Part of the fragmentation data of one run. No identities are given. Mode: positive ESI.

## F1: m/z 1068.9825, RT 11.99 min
| MZ | rel. int. |
| :--- | :--- |
| 573.4798 | 1 |
| 601.5139 | 10 |
| 657.5767 | 2 |
| 685.6066 | 8 |
| 713.6392 | 1 |
| 741.6631 | 1 |
| 769.6996 | 11 |
| 771.7166 | 15 |
| 795.7103 | 1 |
| 797.7325 | 1 |
| 1051.9518 | 4 |
| 1068.9768 | 100 |

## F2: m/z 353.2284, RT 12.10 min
| MZ | rel. int. |
| :--- | :--- |
| 59.0627 | 1 |
| 88.1140 | 1 |
| 102.1307 | 1 |
| 232.9162 | 2 |
| 233.0318 | 1 |
| 250.9259 | 1 |
| 261.0798 | 1 |
| 293.0668 | 1 |
| 293.1712 | 1 |
| 335.2138 | 1 |
| 336.2713 | 1 |
| 353.2279 | 100 |

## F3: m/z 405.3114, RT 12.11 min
| MZ | rel. int. |
| :--- | :--- |
| 88.1148 | 7 |
| 102.1246 | 7 |
| 149.0217 | 100 |
| 198.9768 | 15 |
| 259.0351 | 47 |
| 275.0466 | 21 |
| 284.9223 | 25 |
| 284.9411 | 18 |
| 284.9923 | 12 |
| 300.9514 | 13 |
| 320.9836 | 13 |
| 327.9467 | 13 |
| 337.0101 | 27 |
| 345.1212 | 47 |
| 370.2886 | 28 |
| 387.2765 | 14 |
| 388.2770 | 50 |
| 388.3288 | 74 |

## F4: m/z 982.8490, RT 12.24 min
| MZ | rel. int. |
| :--- | :--- |
| 165.0917 | 4 |
| 369.3497 | 67 |
| 429.3702 | 2 |
| 430.3723 | 4 |
| 431.3850 | 36 |
| 535.4514 | 7 |
| 597.4838 | 5 |
| 965.7250 | 17 |
| 965.8192 | 36 |
| 982.8488 | 100 |

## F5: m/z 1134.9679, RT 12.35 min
| MZ | rel. int. |
| :--- | :--- |
| 301.2168 | 2 |
| 319.2255 | 3 |
| 369.3493 | 27 |
| 429.3686 | 24 |
| 669.5569 | 4 |
| 687.5655 | 7 |
| 749.5972 | 2 |
| 1099.9336 | 25 |
| 1117.9392 | 88 |
| 1134.9648 | 100 |

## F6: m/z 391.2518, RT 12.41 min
| MZ | rel. int. |
| :--- | :--- |
| 71.0876 | 3 |
| 113.1332 | 3 |
| 149.0238 | 100 |
| 167.0339 | 14 |
| 261.1480 | 2 |
| 279.1581 | 8 |

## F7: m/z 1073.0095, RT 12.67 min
| MZ | rel. int. |
| :--- | :--- |
| 577.5154 | 10 |
| 603.5280 | 1 |
| 605.5444 | 1 |
| 659.5919 | 1 |
| 661.6069 | 3 |
| 687.6231 | 3 |
| 689.6390 | 5 |
| 715.6537 | 1 |
| 745.7000 | 1 |
| 771.7146 | 1 |
| 773.7315 | 18 |
| 799.7462 | 12 |
| 801.7576 | 1 |
| 1055.9847 | 1 |
| 1073.0098 | 100 |

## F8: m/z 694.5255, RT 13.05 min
| MZ | rel. int. |
| :--- | :--- |
| 579.5301 | 100 |
| 677.5711 | 2 |
| 694.5329 | 26 |

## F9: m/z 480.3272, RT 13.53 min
| MZ | rel. int. |
| :--- | :--- |
| 88.1132 | 100 |
| 89.1162 | 35 |
| 90.1193 | 3 |
| 102.1286 | 4 |
| 281.0493 | 2 |
| 372.9697 | 2 |
| 445.3654 | 7 |
| 463.3747 | 9 |
| 480.3311 | 11 |

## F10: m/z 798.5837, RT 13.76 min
| MZ | rel. int. |
| :--- | :--- |
| 113.1319 | 2 |
| 149.0223 | 20 |
| 167.0338 | 7 |
| 261.1467 | 4 |
| 279.1589 | 9 |
| 391.2815 | 100 |
| 408.3064 | 3 |
| 780.5525 | 2 |
| 798.5821 | 27 |

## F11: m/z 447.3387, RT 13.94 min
| MZ | rel. int. |
| :--- | :--- |
| 102.1273 | 11 |
| 141.1655 | 8 |
| 149.0228 | 100 |
| 167.0337 | 27 |
| 289.1819 | 6 |
| 298.9837 | 6 |
| 307.1904 | 18 |
| 327.0017 | 10 |
| 333.2981 | 16 |
| 343.0040 | 12 |
| 343.0118 | 10 |
| 350.3203 | 5 |
| 365.1325 | 5 |
| 387.0244 | 11 |
| 387.1965 | 20 |
| 406.3124 | 20 |
| 431.0812 | 8 |
| 447.3418 | 90 |

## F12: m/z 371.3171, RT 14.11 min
| MZ | rel. int. |
| :--- | :--- |
| 59.0626 | 18 |
| 73.0485 | 13 |
| 88.1127 | 14 |
| 129.0557 | 28 |
| 147.0674 | 10 |
| 166.9510 | 23 |
| 194.9584 | 10 |
| 241.1819 | 10 |
| 250.9724 | 15 |
| 259.1862 | 10 |
| 266.9965 | 70 |
| 268.2616 | 39 |
| 268.9753 | 94 |
| 281.0501 | 8 |
| 285.0060 | 17 |
| 311.0483 | 8 |
| 354.3719 | 36 |
| 355.0674 | 100 |

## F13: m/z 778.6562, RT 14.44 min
| MZ | rel. int. |
| :--- | :--- |
| 209.0097 | 3 |
| 221.0460 | 11 |
| 237.0412 | 9 |
| 239.0577 | 3 |
| 253.0374 | 2 |
| 461.2934 | 2 |
| 473.3259 | 12 |
| 479.2997 | 4 |
| 491.3339 | 18 |
| 507.3337 | 3 |
| 725.5981 | 3 |
| 725.6188 | 2 |
| 731.5740 | 6 |
| 743.6151 | 100 |
| 761.6240 | 28 |
| 778.6504 | 81 |

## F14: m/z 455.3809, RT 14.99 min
| MZ | rel. int. |
| :--- | :--- |
| 88.1137 | 5 |
| 102.1282 | 5 |
| 302.1414 | 4 |
| 413.2635 | 9 |
| 414.2667 | 100 |
| 438.3508 | 3 |
| 455.3834 | 25 |

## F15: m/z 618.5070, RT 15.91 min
| MZ | rel. int. |
| :--- | :--- |
| 88.1138 | 21 |
| 102.1286 | 5 |
| 228.2683 | 14 |
| 413.2534 | 2 |
| 413.2726 | 8 |
| 618.5081 | 100 |

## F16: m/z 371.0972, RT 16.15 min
| MZ | rel. int. |
| :--- | :--- |
| 59.0633 | 14 |
| 73.0492 | 15 |
| 88.1127 | 9 |
| 129.0547 | 18 |
| 166.9523 | 18 |
| 184.9619 | 7 |
| 194.9576 | 5 |
| 250.9667 | 11 |
| 259.1896 | 8 |
| 265.0215 | 5 |
| 266.9976 | 63 |
| 268.2610 | 22 |
| 268.9769 | 100 |
| 281.0508 | 11 |
| 285.0084 | 19 |
| 354.3706 | 10 |
| 355.0681 | 100 |
| 371.1013 | 79 |

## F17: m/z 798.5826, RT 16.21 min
| MZ | rel. int. |
| :--- | :--- |
| 113.1333 | 2 |
| 149.0231 | 21 |
| 167.0325 | 7 |
| 261.1477 | 3 |
| 279.1574 | 9 |
| 391.2816 | 100 |
| 798.5833 | 21 |

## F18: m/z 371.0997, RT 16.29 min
| MZ | rel. int. |
| :--- | :--- |
| 59.0635 | 16 |
| 73.0492 | 12 |
| 88.1134 | 13 |
| 129.0573 | 17 |
| 147.0699 | 10 |
| 166.9530 | 24 |
| 184.9610 | 8 |
| 194.9587 | 9 |
| 241.1778 | 9 |
| 250.9693 | 12 |
| 266.9960 | 60 |
| 268.2621 | 22 |
| 268.9769 | 100 |
| 281.0548 | 13 |
| 285.0153 | 16 |
| 354.3724 | 13 |
| 355.0695 | 88 |
| 371.1026 | 68 |

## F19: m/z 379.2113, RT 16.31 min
| MZ | rel. int. |
| :--- | :--- |
| 149.0233 | 77 |
| 172.9451 | 23 |
| 214.9532 | 100 |
| 232.9668 | 37 |
| 256.9648 | 32 |
| 257.0007 | 41 |
| 258.9257 | 15 |
| 258.9639 | 58 |
| 274.9126 | 16 |
| 275.0096 | 24 |
| 276.9586 | 20 |
| 298.0096 | 15 |
| 300.8862 | 17 |
| 301.9152 | 24 |
| 318.9749 | 17 |
| 318.9970 | 33 |
| 319.1087 | 20 |
| 361.0220 | 16 |

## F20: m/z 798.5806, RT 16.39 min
| MZ | rel. int. |
| :--- | :--- |
| 149.0228 | 20 |
| 167.0341 | 7 |
| 261.1476 | 3 |
| 279.1579 | 8 |
| 391.2825 | 100 |
| 408.3079 | 3 |
| 798.5827 | 20 |

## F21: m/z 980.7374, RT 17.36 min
| MZ | rel. int. |
| :--- | :--- |
| 291.2298 | 8 |
| 347.2581 | 2 |
| 655.4899 | 11 |
| 963.7178 | 100 |
| 980.7424 | 29 |

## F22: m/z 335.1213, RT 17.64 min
| MZ | rel. int. |
| :--- | :--- |
| 62.9843 | 1 |
| 88.1129 | 1 |
| 98.9764 | 2 |
| 105.0285 | 1 |
| 121.0265 | 1 |
| 149.0233 | 32 |
| 155.0015 | 3 |
| 205.0867 | 5 |
| 205.9176 | 1 |
| 223.0955 | 1 |
| 256.9633 | 11 |
| 274.9751 | 7 |
| 335.1241 | 100 |

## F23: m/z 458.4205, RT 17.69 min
| MZ | rel. int. |
| :--- | :--- |
| 88.1129 | 100 |
| 102.1297 | 9 |
| 132.1369 | 2 |
| 173.0419 | 10 |
| 315.1772 | 20 |
| 398.0483 | 8 |
| 398.2567 | 8 |
| 398.2932 | 65 |
| 416.3050 | 8 |
| 441.2617 | 12 |
| 441.3239 | 80 |
| 441.3877 | 20 |
| 458.4204 | 33 |

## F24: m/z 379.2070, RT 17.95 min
| MZ | rel. int. |
| :--- | :--- |
| 149.0229 | 72 |
| 172.9386 | 4 |
| 172.9467 | 11 |
| 196.9460 | 19 |
| 214.9524 | 100 |
| 232.9627 | 9 |
| 256.9652 | 17 |
| 257.9653 | 10 |
| 258.8671 | 7 |
| 258.8819 | 5 |
| 258.9670 | 7 |
| 262.8802 | 5 |
| 275.0099 | 10 |
| 318.9226 | 11 |
| 318.9586 | 5 |
| 319.1470 | 7 |
| 379.2086 | 27 |

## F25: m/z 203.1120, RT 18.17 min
| MZ | rel. int. |
| :--- | :--- |
| 82.9991 | 52 |
| 101.0089 | 100 |
| 101.9503 | 4 |
| 101.9707 | 7 |
| 111.0050 | 4 |
| 119.0200 | 28 |
| 143.0180 | 22 |
| 143.0568 | 37 |
| 143.0835 | 4 |
| 145.0748 | 4 |
| 161.0302 | 13 |
| 161.0634 | 33 |
| 161.1040 | 5 |
| 168.1059 | 6 |
| 170.1088 | 6 |
| 175.1088 | 4 |
| 186.1120 | 8 |
| 203.1110 | 24 |

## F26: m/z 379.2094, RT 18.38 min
| MZ | rel. int. |
| :--- | :--- |
| 149.0233 | 29 |
| 154.9335 | 8 |
| 172.9424 | 21 |
| 196.9439 | 7 |
| 214.9527 | 100 |
| 232.9633 | 19 |
| 249.0773 | 4 |
| 256.9652 | 22 |
| 257.0022 | 12 |
| 258.9549 | 29 |
| 274.9734 | 11 |
| 275.0119 | 8 |
| 276.9490 | 5 |
| 276.9735 | 7 |
| 318.9698 | 7 |
| 319.0009 | 8 |
| 319.1525 | 6 |
| 337.0059 | 6 |

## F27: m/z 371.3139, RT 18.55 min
| MZ | rel. int. |
| :--- | :--- |
| 59.0625 | 31 |
| 59.0702 | 17 |
| 88.1152 | 19 |
| 129.0537 | 43 |
| 184.9662 | 23 |
| 188.9738 | 15 |
| 189.1310 | 15 |
| 204.9833 | 16 |
| 248.9666 | 17 |
| 250.9759 | 25 |
| 265.0172 | 31 |
| 267.0013 | 46 |
| 268.2616 | 78 |
| 268.9752 | 71 |
| 285.0039 | 18 |
| 354.2642 | 15 |
| 354.3388 | 31 |
| 355.0630 | 100 |

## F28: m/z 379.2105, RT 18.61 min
| MZ | rel. int. |
| :--- | :--- |
| 149.0240 | 15 |
| 154.9342 | 7 |
| 172.9425 | 20 |
| 196.9415 | 5 |
| 198.9580 | 3 |
| 212.9784 | 3 |
| 214.9536 | 100 |
| 232.9637 | 24 |
| 256.9648 | 27 |
| 257.0012 | 9 |
| 258.9529 | 25 |
| 260.9500 | 6 |
| 274.9738 | 8 |
| 275.0119 | 11 |
| 276.9532 | 6 |
| 276.9731 | 5 |
| 318.9998 | 8 |
| 336.9806 | 3 |

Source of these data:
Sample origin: Rattus norvegicus
Feeding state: Fed
Time: 52 weeks of diet
Method: reversed phase LC-QTOF
Treatment: ad libitum feeding
Material: plasma
Genotype: low capacity runner
Study: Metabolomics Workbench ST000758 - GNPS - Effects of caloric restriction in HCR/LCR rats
